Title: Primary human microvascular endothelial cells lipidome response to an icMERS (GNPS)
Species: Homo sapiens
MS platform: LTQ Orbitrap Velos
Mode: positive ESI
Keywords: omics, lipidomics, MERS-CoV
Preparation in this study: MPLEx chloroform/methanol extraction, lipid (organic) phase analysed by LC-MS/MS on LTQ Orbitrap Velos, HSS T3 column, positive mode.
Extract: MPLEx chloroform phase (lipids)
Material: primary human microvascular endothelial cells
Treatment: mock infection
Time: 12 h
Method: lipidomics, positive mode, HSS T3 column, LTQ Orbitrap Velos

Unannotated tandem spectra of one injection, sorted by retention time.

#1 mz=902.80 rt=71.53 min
601.651 = 28
602.602 = 86
603.577 = 100
604.576 = 40
605.577 = 42
867.938 = 11
884.949 = 10
885.867 = 90

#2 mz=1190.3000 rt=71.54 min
580.814 = 49
581.726 = 89
582.670 = 42
608.861 = 49
609.774 = 100
610.685 = 51

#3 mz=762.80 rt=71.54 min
184.073 = 100
185.076 = 9
186.077 = 4
744.797 = 3

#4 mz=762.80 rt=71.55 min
184.060 = 6
213.203 = 4
227.280 = 4
241.299 = 4
255.283 = 4
269.292 = 6
283.297 = 4
297.282 = 6
325.347 = 6
339.273 = 6
353.318 = 7
367.347 = 7
381.381 = 4
395.369 = 5
409.334 = 6
423.495 = 3
451.458 = 5
465.518 = 3
479.583 = 3
493.581 = 5
507.572 = 3
521.584 = 3
535.622 = 3
549.594 = 4
563.507 = 4
577.697 = 7
709.843 = 6
727.085 = 6
727.870 = 48
744.159 = 8
745.106 = 56
745.855 = 100

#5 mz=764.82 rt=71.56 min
689.162 = 4
689.841 = 12
711.924 = 22
728.828 = 3
729.910 = 81
746.316 = 4
747.068 = 43
747.917 = 100

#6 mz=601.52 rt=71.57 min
131.072 = 4
133.097 = 6
135.108 = 11
147.153 = 7
149.127 = 15
151.150 = 5
159.090 = 4
161.125 = 8
163.170 = 15
175.189 = 9
177.156 = 9
189.140 = 7
191.163 = 4
203.181 = 4
235.264 = 5
245.202 = 26
247.241 = 18
249.309 = 4
261.312 = 4
263.250 = 59
265.272 = 61
283.256 = 4
289.297 = 4
301.333 = 10
319.304 = 100
321.335 = 15
335.292 = 5
337.316 = 19
339.336 = 45
345.404 = 7
489.540 = 4
503.580 = 5
509.497 = 18
527.548 = 55
545.574 = 54
583.585 = 19

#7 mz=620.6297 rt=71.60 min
95.085 = 5
109.101 = 4
282.315 = 12
298.309 = 98
326.341 = 15
338.377 = 40
354.372 = 100
364.393 = 5
382.403 = 35

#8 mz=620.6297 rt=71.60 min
308.386 = 8
326.404 = 24
354.440 = 100
364.446 = 29

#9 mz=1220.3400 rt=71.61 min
297.333 = 3
353.396 = 4
608.669 = 15
609.671 = 62
610.674 = 100
611.678 = 74
612.681 = 25

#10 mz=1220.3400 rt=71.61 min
608.913 = 16
609.977 = 76
610.865 = 100
611.679 = 51
612.582 = 18

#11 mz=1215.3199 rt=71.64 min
300.314 = 4
606.768 = 70
607.816 = 100
608.814 = 77
609.746 = 79
610.640 = 6
619.446 = 3
638.730 = 8
1112.133 = 6

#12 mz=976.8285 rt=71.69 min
313.256 = 3
339.310 = 4
603.533 = 4
625.541 = 10
627.572 = 16
629.574 = 29
631.583 = 28
649.513 = 4
651.622 = 5
653.566 = 24
655.601 = 30
657.603 = 9
675.617 = 9
677.576 = 16
703.613 = 9
941.842 = 8
959.838 = 100

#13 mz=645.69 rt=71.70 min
137.181 = 4
151.118 = 7
165.165 = 10
193.212 = 5
207.172 = 5
225.242 = 5
249.273 = 3
267.309 = 4
295.288 = 6
309.367 = 7
323.386 = 8
351.407 = 10
379.439 = 11
407.481 = 10
421.494 = 14
435.439 = 13
449.507 = 11
463.505 = 14
477.538 = 10
505.674 = 14
519.600 = 13
529.660 = 4
533.670 = 9
543.684 = 4
547.671 = 13
561.624 = 14
571.646 = 3
575.685 = 9
589.693 = 15
618.761 = 7
627.732 = 100
628.753 = 4

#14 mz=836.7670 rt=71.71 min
509.491 = 6
523.622 = 6
535.535 = 7
537.527 = 81
549.514 = 29
551.580 = 37
563.542 = 100
565.545 = 41
577.567 = 61
591.603 = 19
819.850 = 13

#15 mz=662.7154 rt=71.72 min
284.273 = 14
326.354 = 5
340.382 = 100
356.406 = 7
644.723 = 12
645.731 = 18

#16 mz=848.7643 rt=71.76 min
521.510 = 7
523.572 = 4
547.549 = 9
549.549 = 81
551.537 = 97
563.540 = 4
575.580 = 87
577.561 = 100
579.583 = 9
603.595 = 16
605.606 = 8
813.952 = 3
830.979 = 9
831.853 = 18

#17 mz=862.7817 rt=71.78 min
535.513 = 9
549.525 = 10
561.562 = 3
563.555 = 100
565.573 = 7
575.585 = 14
577.569 = 57
589.581 = 40
591.555 = 31
603.565 = 24
617.623 = 7
845.796 = 25

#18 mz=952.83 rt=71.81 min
601.642 = 4
603.625 = 37
605.643 = 4
606.647 = 9
607.637 = 7
627.586 = 5
629.641 = 6
653.609 = 52
655.607 = 3
917.871 = 7
935.861 = 100

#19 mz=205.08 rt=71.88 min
124.144 = 100
137.936 = 74

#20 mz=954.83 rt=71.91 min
495.406 = 3
603.684 = 9
604.658 = 21
605.653 = 17
607.655 = 9
653.690 = 9
654.676 = 25
655.668 = 25
919.993 = 6
936.952 = 29
937.948 = 100

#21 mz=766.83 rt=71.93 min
201.114 = 9
625.674 = 4
711.621 = 12
713.842 = 4
730.882 = 10
731.792 = 24
747.898 = 5
748.866 = 100
749.813 = 16
766.820 = 61

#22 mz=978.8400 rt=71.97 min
603.611 = 9
608.783 = 8
609.749 = 9
627.639 = 5
629.630 = 16
631.658 = 15
633.668 = 5
651.637 = 13
653.632 = 12
655.640 = 5
679.642 = 29
681.674 = 3
943.902 = 6
961.940 = 100

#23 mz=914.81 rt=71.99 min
563.573 = 6
565.606 = 4
577.591 = 25
587.567 = 4
589.610 = 11
591.624 = 19
601.620 = 18
603.607 = 17
613.605 = 6
615.625 = 54
617.618 = 15
627.631 = 8
629.651 = 14
641.630 = 23
643.659 = 6
655.670 = 3
879.878 = 18
897.255 = 14
897.920 = 100

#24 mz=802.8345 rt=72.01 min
184.008 = 3
746.821 = 6
767.849 = 15
783.865 = 5
784.976 = 34
785.859 = 100

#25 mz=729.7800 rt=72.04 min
165.185 = 4
309.316 = 4
393.359 = 5
435.465 = 5
477.467 = 6
491.565 = 4
519.544 = 4
533.603 = 3
561.642 = 8
589.675 = 3
603.544 = 9
617.758 = 3
631.697 = 3
645.676 = 14
655.796 = 6
671.714 = 36
672.600 = 4
673.741 = 5
687.788 = 14
693.849 = 7
711.743 = 100
712.743 = 5

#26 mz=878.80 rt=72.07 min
550.532 = 7
551.558 = 6
577.689 = 34
578.666 = 100
579.588 = 94
603.635 = 11
604.628 = 39
605.599 = 49
606.631 = 7
607.631 = 7
633.645 = 5
861.102 = 4
861.907 = 28

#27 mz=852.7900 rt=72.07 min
523.605 = 3
524.576 = 5
525.567 = 5
550.678 = 6
551.647 = 21
552.641 = 52
553.613 = 50
577.680 = 23
578.677 = 88
579.604 = 100
580.606 = 3
606.659 = 8
607.648 = 13
835.933 = 14

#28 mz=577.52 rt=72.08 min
121.093 = 4
123.126 = 6
135.130 = 10
137.160 = 7
149.152 = 8
151.178 = 8
163.171 = 5
165.197 = 6
221.201 = 6
237.235 = 3
239.258 = 45
247.288 = 23
265.278 = 100
293.319 = 7
313.306 = 25
321.346 = 19
559.647 = 5

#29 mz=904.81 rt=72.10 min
576.573 = 3
577.584 = 4
603.668 = 28
604.678 = 100
605.613 = 98
631.684 = 3
632.675 = 5
633.677 = 7
887.015 = 5
887.921 = 32

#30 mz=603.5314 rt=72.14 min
93.069 = 8
95.085 = 40
96.088 = 2
97.064 = 2
97.101 = 23
99.080 = 2
107.085 = 10
109.101 = 29
111.080 = 3
111.116 = 12
113.096 = 2
121.101 = 31
122.104 = 2
123.116 = 13
125.096 = 2
125.132 = 2
127.111 = 2
135.117 = 32
136.120 = 2
137.132 = 6
139.111 = 4
149.132 = 16
153.127 = 5
163.148 = 8
165.163 = 6
167.143 = 2
177.163 = 3
179.179 = 2
191.179 = 2
205.195 = 2
247.241 = 17
248.245 = 2
265.252 = 35
266.255 = 4
339.288 = 3
603.533 = 100

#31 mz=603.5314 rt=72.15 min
135.131 = 11
149.154 = 8
151.190 = 4
163.148 = 5
165.185 = 5
237.224 = 3
247.271 = 23
265.282 = 100
321.326 = 21
323.356 = 3
339.353 = 31
529.605 = 18
547.591 = 5
585.671 = 6

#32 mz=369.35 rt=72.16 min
95.085 = 6
97.101 = 2
107.085 = 3
109.101 = 8
111.116 = 2
119.085 = 2
121.101 = 4
123.116 = 4
133.101 = 4
135.116 = 11
137.132 = 2
147.116 = 17
149.132 = 7
151.148 = 2
161.132 = 15
163.148 = 3
175.148 = 7
189.163 = 5
193.194 = 2
201.163 = 3
203.179 = 5
205.195 = 3
215.179 = 7
217.194 = 3
219.210 = 2
229.194 = 3
233.225 = 5
243.210 = 7
245.225 = 2
247.241 = 3
257.225 = 5
259.241 = 7
261.257 = 2
273.257 = 4
287.272 = 4
369.351 = 100

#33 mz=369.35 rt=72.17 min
95.126 = 14
109.119 = 15
121.095 = 10
123.111 = 9
133.104 = 9
135.118 = 53
137.133 = 9
147.115 = 50
149.180 = 33
151.197 = 8
161.159 = 68
163.163 = 18
165.165 = 11
175.176 = 31
189.135 = 49
193.183 = 9
201.139 = 10
203.219 = 50
205.180 = 20
215.181 = 40
217.187 = 24
219.208 = 26
229.238 = 36
233.277 = 73
243.237 = 100
245.247 = 19
247.262 = 24
257.262 = 52
259.252 = 63
271.332 = 14
273.254 = 44
285.299 = 21
287.309 = 66
299.365 = 8
313.304 = 18
327.356 = 7

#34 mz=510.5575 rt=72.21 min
272.315 = 100
282.337 = 5
339.419 = 9
340.409 = 20
356.408 = 38
454.498 = 6

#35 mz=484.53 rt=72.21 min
94.932 = 3
108.050 = 4
117.151 = 3
150.060 = 4
168.824 = 3
314.134 = 3
328.356 = 17
329.359 = 72
330.363 = 83
339.380 = 12
340.384 = 12
356.387 = 8
357.390 = 66
358.394 = 100
396.425 = 3
408.246 = 4
410.662 = 4
469.360 = 3

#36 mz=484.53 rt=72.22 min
329.385 = 100
330.381 = 96
356.386 = 9
357.427 = 52
358.397 = 60

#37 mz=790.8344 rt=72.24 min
605.577 = 13
737.848 = 13
755.842 = 100
772.932 = 9
773.864 = 24

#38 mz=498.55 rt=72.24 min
283.318 = 5
300.325 = 38
301.328 = 100
302.332 = 69
310.345 = 3
311.348 = 12
312.355 = 7
329.357 = 4
330.362 = 3
339.380 = 10
340.383 = 12
368.417 = 3
452.509 = 5
466.522 = 3
498.547 = 13

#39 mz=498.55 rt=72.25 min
301.357 = 100
302.331 = 74
339.375 = 4

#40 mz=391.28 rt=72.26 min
71.090 = 12
113.120 = 34
149.028 = 100
167.021 = 21
261.148 = 11
279.155 = 95
373.376 = 7
